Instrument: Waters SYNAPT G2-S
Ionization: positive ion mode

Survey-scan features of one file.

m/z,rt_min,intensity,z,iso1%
173.133,3.72,1.0e3,-,-
233.153,3.72,9.3e2,-,-
191.143,3.72,9.0e2,-,-
291.156,3.72,7.1e2,-,-
223.169,3.72,6.6e2,-,-
297.167,3.72,6.0e2,-,-
179.143,3.72,5.9e2,-,-
457.203,3.72,5.8e2,-,-
144.102,3.72,3.8e2,-,-
247.170,3.72,3.4e2,-,-
207.138,3.74,1.2e3,-,-
323.182,3.74,1.1e3,-,-
251.162,3.74,1.1e3,-,-
309.108,3.74,9.3e2,-,-
368.150,3.74,8.8e2,-,-
267.121,3.74,7.4e2,-,-
193.133,3.74,4.7e2,-,-
407.087,3.74,4.0e2,-,-
153.128,3.75,7.4e3,-,-
206.154,3.75,5.6e3,-,-
195.138,3.75,5.4e3,1,11
181.086,3.75,3.7e3,-,-
253.143,3.75,3.6e3,-,-
118.050,3.75,3.4e3,-,-
495.237,3.75,3.2e3,-,-
133.101,3.75,2.8e3,-,-
217.122,3.75,2.5e3,-,-
159.117,3.75,2.2e3,-,-
135.081,3.75,1.9e3,-,-
466.170,3.75,1.9e3,-,-
189.127,3.75,1.9e3,-,-
273.112,3.75,1.8e3,-,-
193.123,3.75,1.6e3,-,-
151.112,3.75,1.6e3,-,-
182.082,3.75,1.6e3,-,-
107.086,3.75,1.4e3,-,-
195.101,3.75,1.2e3,-,-
131.086,3.75,7.8e2,-,-
119.086,3.75,7.6e2,-,-
123.044,3.75,5.5e2,-,-
118.066,3.75,5.4e2,-,-
117.070,3.75,5.3e2,-,-
309.129,3.75,5.2e2,-,-
280.152,3.75,5.0e2,-,-
306.130,3.75,4.8e2,-,-
299.054,3.77,4.8e3,-,-
210.110,3.77,3.4e3,-,-
581.273,3.77,2.0e3,-,-
262.110,3.77,1.3e3,-,-
286.108,3.77,1.2e3,-,-
226.075,3.77,1.2e3,-,-
251.126,3.77,5.2e2,-,-
147.081,3.77,5.0e2,-,-
223.133,3.77,3.4e2,-,-
209.117,3.80,2.5e3,-,-
411.162,3.80,9.4e2,-,-
397.179,3.80,8.1e2,-,-
295.188,3.80,5.6e2,-,-
209.154,3.80,3.7e2,-,-
374.254,3.80,3.4e2,-,-
507.112,3.82,5.3e3,1,34
203.110,3.82,3.7e3,-,-
125.096,3.82,2.4e3,-,-
331.081,3.82,1.5e3,-,-
220.136,3.82,1.5e3,-,-
295.152,3.82,1.3e3,1,25
284.092,3.82,3.9e2,-,-
278.136,3.83,2.0e3,-,-
238.144,3.83,1.9e3,-,-
156.066,3.83,1.9e3,-,-
163.112,3.83,1.3e3,-,-
110.060,3.83,6.6e2,-,-
291.156,3.85,1.0e3,-,-
249.146,3.87,2.9e3,-,-
249.073,3.87,2.8e3,-,-
167.070,3.87,2.4e3,-,-
265.143,3.87,2.1e3,-,-
121.065,3.87,1.7e3,-,-
309.167,3.87,1.5e3,-,-
233.153,3.87,1.2e3,-,-
251.164,3.87,1.1e3,-,-
343.223,3.87,6.8e2,-,-
247.133,3.88,1.8e3,-,-
293.136,3.88,1.7e3,-,-
223.170,3.88,1.6e3,-,-
376.269,3.88,1.3e3,-,-
477.102,3.88,1.1e3,-,-
219.138,3.88,9.8e2,-,-
370.223,3.88,9.4e2,-,-
241.180,3.88,8.9e2,-,-
265.105,3.88,5.8e2,-,-
201.128,3.88,5.3e2,-,-
205.159,3.88,4.2e2,-,-
266.139,3.90,1.3e3,-,-
279.093,3.90,1.2e3,-,-
263.127,3.90,1.2e3,-,-
582.218,3.90,1.1e3,-,-
398.254,3.90,6.5e2,-,-
277.601,3.90,3.6e2,-,-
416.265,3.92,4.9e2,-,-
